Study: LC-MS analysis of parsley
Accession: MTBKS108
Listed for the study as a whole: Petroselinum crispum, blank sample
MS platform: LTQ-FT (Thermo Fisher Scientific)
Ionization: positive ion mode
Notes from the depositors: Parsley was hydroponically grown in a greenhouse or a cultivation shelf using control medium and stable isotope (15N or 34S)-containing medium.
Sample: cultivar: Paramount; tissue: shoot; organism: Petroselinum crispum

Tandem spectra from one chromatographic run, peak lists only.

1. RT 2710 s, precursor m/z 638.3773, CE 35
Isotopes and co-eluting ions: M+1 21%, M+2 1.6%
192.1021 36
235.0329 45
237.0795 50
272.2532 28
274.0550 25
278.9523 36
280.6977 39
301.3213 55
302.2746 68
323.1065 28
324.2004 45
325.1349 31
344.4218 31
369.0089 30
412.9675 36
499.2134 33
543.4154 32
544.7486 80
578.3615 136
585.2045 46
586.6037 371
587.2465 999
622.2664 124

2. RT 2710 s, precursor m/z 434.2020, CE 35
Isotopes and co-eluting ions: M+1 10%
157.0551 242
162.1261 67
168.1272 134
195.0097 67
228.9180 141
246.8622 88
270.0979 71
271.2392 887
272.0099 536
276.1478 140
315.2538 83
331.2889 78
334.2363 240
346.0283 87
349.0576 67
352.7317 116
354.3455 108
362.1689 147
362.9225 78
372.1598 205
380.2034 93
389.9954 391
393.0149 73
403.8640 209
405.2227 92
407.3791 254
416.2036 999
420.2209 261

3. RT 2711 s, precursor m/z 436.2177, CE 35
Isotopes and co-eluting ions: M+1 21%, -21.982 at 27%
232.2144 116
267.9775 38
271.0695 89
290.3022 85
304.3055 76
313.2771 66
316.0699 30
333.1862 70
352.9236 34
363.0735 34
379.2662 45
382.0186 197
390.2981 92
393.0850 50
394.2205 30
399.8894 108
400.7661 41
405.4666 45
406.1162 65
407.2697 54
408.2892 165
417.2617 116
418.3752 999
419.4362 235
427.3036 66

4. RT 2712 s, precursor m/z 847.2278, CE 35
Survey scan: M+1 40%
302.0869 32
317.1759 999
350.9786 91
359.2413 135
369.1494 595
383.1755 27
407.1119 35
425.2391 61
461.1088 77
479.0687 703
521.0787 27
523.1352 63
547.2942 26
649.0094 33
666.9441 100
670.0779 21
684.9204 233
709.2864 105
803.4503 34
811.1580 31
827.6857 20
829.2321 103

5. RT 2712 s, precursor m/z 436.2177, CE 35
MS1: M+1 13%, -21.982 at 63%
198.9863 52
256.0220 99
256.8380 32
274.1429 106
303.0695 59
304.2431 34
316.1592 45
321.1908 67
324.3106 38
331.1588 47
340.2984 55
362.1101 54
378.3290 47
381.0916 62
388.9704 59
390.3735 36
393.1425 80
394.2648 47
394.9975 52
398.4687 47
400.4038 118
408.3175 79
409.6877 92
413.9654 57
418.2577 999
419.3619 94
421.2557 235
422.3648 104

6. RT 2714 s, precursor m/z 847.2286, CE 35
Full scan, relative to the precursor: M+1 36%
302.1907 73
317.0364 999
351.1725 131
359.1442 242
369.1111 793
383.1204 89
413.0984 36
461.0464 131
479.1064 779
502.9866 29
523.1365 70
530.9938 25
641.1118 40
667.2023 97
684.5529 111
685.1620 160
693.0589 36
709.2990 181
803.5292 23
810.2433 25
811.0632 68
828.3080 82
829.0775 192

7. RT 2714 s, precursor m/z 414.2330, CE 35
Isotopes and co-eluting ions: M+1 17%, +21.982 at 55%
147.0713 246
170.1688 168
228.0520 214
237.8992 277
271.2493 964
286.1067 277
289.3397 334
302.2589 195
307.2997 332
315.3489 384
322.8452 162
328.2207 937
337.1273 261
342.0683 280
347.7156 182
349.3605 465
353.2364 303
355.2941 459
356.2599 168
358.9868 167
368.0396 999
370.3744 599
377.9742 842
379.0691 280
386.2799 308
387.4582 182
388.4437 303
399.4759 168

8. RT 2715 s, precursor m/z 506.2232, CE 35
144.9916 72
159.0027 40
162.8161 248
195.1715 23
273.0797 24
284.7538 29
303.1053 35
308.8655 80
313.0085 163
320.1932 216
320.9227 999
338.2991 172
339.0271 684
356.1405 48
452.7064 25
453.3151 34
487.9694 36

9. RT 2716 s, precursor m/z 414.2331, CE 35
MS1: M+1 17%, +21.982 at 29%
199.8705 268
245.2356 117
252.1830 128
255.0118 108
265.3127 137
271.1333 952
279.0234 138
292.2200 78
295.1320 97
298.0271 164
300.7226 246
320.2036 168
328.0734 405
347.8585 324
353.2239 148
354.1418 579
359.3559 148
363.3400 188
366.3070 127
367.3167 127
370.2786 194
371.0759 217
396.4384 999
399.4354 204
405.4001 170

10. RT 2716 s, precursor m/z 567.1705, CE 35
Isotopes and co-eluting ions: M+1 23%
254.0766 31
271.0561 338
272.1042 275
273.1535 226
297.0209 40
315.0217 175
319.1684 49
369.1328 278
370.1890 38
387.1060 84
401.2839 29
405.1448 999
433.0544 61
434.0503 185
435.1339 321
447.1520 59
459.1359 116
476.2708 45
477.1274 64
501.0304 80
507.5179 33
512.9689 75
513.9795 35
530.3364 31
531.2142 104
547.8307 116
548.7014 85
549.3024 290

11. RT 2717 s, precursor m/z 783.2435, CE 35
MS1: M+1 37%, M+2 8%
263.1445 64
271.0075 905
313.2077 70
317.3611 32
366.0645 31
403.1620 92
433.1139 68
444.4568 32
519.2192 492
535.2297 163
588.4959 32
603.1605 41
607.0080 71
621.1654 42
632.9715 98
650.5930 289
651.2252 999
653.0170 166
667.9563 91
668.6413 30
701.4428 29
729.1072 32
740.5615 38
750.4200 46
751.3958 75
757.7915 32
764.1218 97
765.1911 298

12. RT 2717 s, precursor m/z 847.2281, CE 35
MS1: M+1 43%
317.1538 999
318.1521 811
329.0815 37
351.0193 50
352.3709 73
359.1924 213
360.1149 96
369.0460 524
370.1648 242
460.9167 66
462.0353 85
479.1235 520
480.1035 712
524.2433 68
625.2180 29
641.1905 37
649.8333 35
668.2305 109
683.2415 38
684.9708 84
686.1017 349
694.3032 56
709.3912 90
710.4194 91
762.6201 33
803.4235 55
817.3057 44
830.0234 105

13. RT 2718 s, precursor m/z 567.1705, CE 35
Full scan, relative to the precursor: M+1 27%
195.0946 41
271.0585 156
272.1453 246
273.2444 134
277.1843 36
297.0215 60
315.0852 195
368.9820 165
386.3288 51
387.0339 71
405.1568 999
417.1005 142
422.6812 33
433.1870 68
434.1693 205
435.0717 259
447.1454 40
459.0459 167
470.7903 31
476.9950 44
485.3748 48
500.2001 39
505.4840 40
513.2326 71
517.2184 37
531.2799 39
548.2996 167
549.2213 239

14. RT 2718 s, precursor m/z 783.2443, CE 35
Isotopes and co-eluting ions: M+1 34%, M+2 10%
255.0680 129
263.0617 118
271.1476 847
367.0249 50
403.1792 176
427.4053 57
432.9950 101
454.8163 47
519.1296 532
535.1534 417
585.1136 55
589.0378 92
620.6395 50
645.3253 58
650.4143 274
651.1455 999
652.2846 63
653.2286 173
668.4105 125
697.0925 55
707.4065 52
729.2407 74
739.1251 61
747.2379 53
750.4081 127
751.2607 88
764.3217 145
765.2341 396

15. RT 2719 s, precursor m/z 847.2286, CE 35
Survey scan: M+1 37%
302.2451 30
317.0988 999
318.1822 594
329.0931 43
341.2434 31
351.2407 109
359.2227 225
360.0352 112
369.1082 444
370.0670 414
402.0538 31
461.1137 77
462.0110 104
478.9304 364
480.0533 734
514.3215 37
523.2184 38
565.9249 81
642.1702 71
668.2482 58
684.8568 33
686.1099 244
709.2977 130
710.2644 51
716.0657 42
785.7682 40
829.9756 305
835.8998 69

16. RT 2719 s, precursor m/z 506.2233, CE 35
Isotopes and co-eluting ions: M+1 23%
144.8801 88
158.9149 64
162.8507 229
284.7216 31
290.9709 26
295.0795 22
302.8644 73
308.9993 86
312.8770 149
320.1123 174
320.8136 999
330.1493 20
338.0647 49
338.7984 777
356.1870 39
452.9789 64
470.2841 48
488.3373 112
489.0472 57

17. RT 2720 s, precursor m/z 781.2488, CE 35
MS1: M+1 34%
255.2118 154
441.2987 151
455.2455 177
459.5076 329
460.3582 283
499.1491 176
515.3171 201
528.5632 253
533.3514 180
556.0711 207
589.4100 307
618.9587 263
619.5979 153
648.6909 197
649.3513 188
651.2022 999
679.3306 168
690.5159 213
691.6405 163
709.4285 206
735.3135 325
745.4774 151
748.3425 499
749.4731 209
756.4225 236
758.6880 182
762.7933 496
763.5356 610

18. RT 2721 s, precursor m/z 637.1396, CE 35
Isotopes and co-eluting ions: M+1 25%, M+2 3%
271.0334 999
433.0866 53
618.2111 49

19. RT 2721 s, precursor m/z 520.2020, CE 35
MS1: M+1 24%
160.9919 120
191.0260 999
271.1747 51
272.2078 48
323.0401 40
340.2784 39
358.1338 57
456.1539 33
466.9481 176
474.5157 27
475.1934 27
502.3140 128
503.2775 65

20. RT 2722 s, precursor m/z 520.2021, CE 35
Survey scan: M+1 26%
160.9492 153
191.0858 999
227.0525 20
233.0021 27
271.9723 69
352.7789 26
358.3380 53
388.1552 26
467.0907 65
476.2429 21
484.6735 50
502.2493 69
503.2072 68

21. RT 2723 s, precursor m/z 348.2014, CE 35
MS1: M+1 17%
123.9708 69
133.1603 93
144.1346 55
167.2026 62
167.9113 166
184.0488 48
195.9885 52
210.2305 87
244.8218 124
252.2219 61
259.0685 114
263.0221 59
265.8098 38
267.1278 82
279.2248 43
285.0712 96
288.2092 232
290.0202 114
302.1871 193
306.6788 48
318.2939 129
319.1530 224
320.8810 336
323.7985 145
326.2846 125
330.0650 999
331.1580 66
339.1941 449

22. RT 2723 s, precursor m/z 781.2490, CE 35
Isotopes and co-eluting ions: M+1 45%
301.2136 117
356.2156 115
403.1428 118
424.3438 125
425.1814 144
441.2084 207
442.1564 356
455.1051 121
459.1680 125
460.3294 134
507.2902 118
589.3290 167
599.4766 125
601.4775 131
615.8675 118
619.1721 466
634.9434 165
647.9510 233
651.0786 888
707.9234 144
721.4053 136
735.5682 148
737.1026 357
737.7762 137
745.2248 325
749.1599 166
761.7408 154
763.2661 999

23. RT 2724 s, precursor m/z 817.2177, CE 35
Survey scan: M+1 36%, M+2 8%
285.1436 27
302.1169 51
317.0944 997
321.1424 94
329.2372 20
339.1702 464
359.1140 207
443.0397 31
461.0126 64
479.0781 999
493.1643 23
520.0860 22
521.0896 36
522.2631 33
637.1015 36
653.5423 21
654.4114 34
655.1015 255
799.0597 77

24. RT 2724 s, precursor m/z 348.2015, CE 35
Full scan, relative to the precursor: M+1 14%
117.0208 50
133.0834 44
168.0995 63
176.9014 59
181.9064 94
231.9692 105
235.8748 45
251.0746 67
258.1139 60
269.1517 53
284.3005 187
285.1790 224
288.0981 258
290.1353 58
297.3416 56
301.9171 344
303.6839 68
304.2876 53
312.2267 71
312.9146 61
314.6848 86
316.9729 50
317.9626 195
320.3783 611
325.2507 67
330.2371 999
331.0374 62
338.9265 683

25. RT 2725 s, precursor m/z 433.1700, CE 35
147.1882 56
213.1283 69
214.0840 61
225.1001 70
227.1447 72
253.1735 63
263.1602 37
265.2416 39
271.0115 999
276.9917 137
291.3268 54
297.3555 59
308.9748 89
319.2994 46
327.7124 90
334.3485 38
355.1509 51
358.3028 44
379.3755 40
383.1901 49
385.2226 38
387.2182 37
389.4021 109
397.1270 324
414.6901 212
415.3423 511
416.1853 74
418.2619 91

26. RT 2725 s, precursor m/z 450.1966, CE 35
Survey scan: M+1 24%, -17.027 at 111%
148.9142 32
167.0387 999
185.1391 224
189.8449 36
243.1572 33
249.2449 35
266.1278 64
269.2879 59
274.2222 80
287.1264 128
288.0870 231
309.2932 73
321.3242 34
327.0445 119
328.8693 41
336.7349 32
353.2518 54
373.2553 266
375.8023 43
397.1190 292
414.4029 252
415.1658 450
420.0981 293
422.1929 49
432.3255 970
433.1788 817
435.2747 34
440.8395 91

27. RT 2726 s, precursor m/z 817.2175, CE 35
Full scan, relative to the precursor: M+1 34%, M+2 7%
285.0324 25
302.0071 32
317.1104 999
321.1928 55
339.1052 399
359.2350 184
461.1978 96
479.0532 864
520.1803 27
521.0887 41
522.1304 29
636.9944 37
653.2330 22
654.9225 275
780.9290 28
799.0861 73

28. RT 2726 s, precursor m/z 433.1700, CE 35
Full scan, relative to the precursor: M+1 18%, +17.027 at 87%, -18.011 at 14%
127.1563 139
128.9688 52
152.0142 48
166.9565 58
173.0089 54
184.9069 107
225.1429 315
244.7464 45
247.1214 96
254.3174 52
259.0575 68
271.0745 999
277.0863 88
279.0249 54
288.9861 49
307.1836 83
309.2367 42
329.2646 175
349.3394 111
354.2496 51
369.1469 42
387.3593 123
397.0835 960
398.1476 46
401.1219 48
405.7300 85
415.2281 498
424.9249 76

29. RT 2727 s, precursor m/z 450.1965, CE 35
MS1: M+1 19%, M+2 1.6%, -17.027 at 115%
163.0952 22
167.0557 640
185.1387 51
202.0778 47
243.1748 77
256.8017 23
286.2845 32
288.1540 128
289.1128 28
309.1678 37
327.1790 51
332.9834 21
364.3698 23
373.3138 124
379.2365 64
390.3299 34
396.6530 86
397.2890 76
404.4732 49
405.2250 23
414.7693 519
420.2057 134
422.1339 27
432.1050 386
433.0682 999
435.2816 24
441.1484 30
441.8795 23

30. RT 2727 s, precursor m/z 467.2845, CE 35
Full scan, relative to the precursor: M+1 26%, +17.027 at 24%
146.1284 51
203.1971 37
219.1901 31
251.1110 66
257.9937 22
269.2580 82
274.2368 35
275.1894 149
276.1834 55
287.0970 408
305.1459 999
335.2336 22
338.2623 30
345.2081 869
381.2004 25
389.2930 22
423.3611 36
431.3304 47
440.2613 34
449.1778 242
450.3379 61
